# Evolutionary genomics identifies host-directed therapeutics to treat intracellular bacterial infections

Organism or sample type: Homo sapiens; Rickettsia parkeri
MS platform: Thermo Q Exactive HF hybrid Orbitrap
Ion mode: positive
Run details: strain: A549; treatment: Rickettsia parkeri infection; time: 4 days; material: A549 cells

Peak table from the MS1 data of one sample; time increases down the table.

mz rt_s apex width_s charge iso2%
766.575 299 7.7e7 3 1 14
905.594 299 4.4e7 6 - -
1464.100 300 6.5e8 3 1 42
906.596 301 1.4e7 6 - -
904.591 301 8.4e7 6 - -
1494.068 301 1.8e7 3 1 45
880.590 301 1.7e7 8 1 -
627.535 301 1.7e7 6 1 -
887.563 301 1.4e7 7 - -
762.527 302 9.6e7 4 1 17
1514.115 303 4.9e7 5 1 -
782.569 303 4.1e8 4 1 14
1540.131 304 3.5e7 4 1 -
1519.139 304 1.3e7 4 - -
1490.115 304 1.8e8 8 - -
705.591 304 1.5e8 4 1 11
812.543 304 3.5e7 4 1 -
766.558 304 1.8e7 3 1 -
1491.119 306 1.8e8 8 1 -
722.512 307 3.3e7 5 1 -
1493.125 309 2.9e7 8 - -
721.557 309 1.6e7 3 - -
808.585 309 1.4e8 8 1 -
790.575 309 2.7e7 4 1 -
790.539 309 2.2e7 5 1 12
700.572 309 2.0e7 4 1 16
301.797 309 1.3e7 5 - -
1520.084 309 1.3e7 9 1 78
892.591 310 1.4e7 3 1 -
740.559 310 3.2e7 4 1 -
748.528 310 1.6e7 4 1 -
1566.147 310 1.3e7 5 1 -
758.569 310 3.1e9 5 1 12
1516.131 310 2.0e8 4 1 48
704.558 310 2.0e7 4 1 -
788.543 312 7.3e7 7 1 -
690.507 312 9.6e7 5 1 10
816.590 312 1.9e7 5 1 -
717.591 312 1.6e7 5 - -
770.568 312 2.7e7 5 1 -
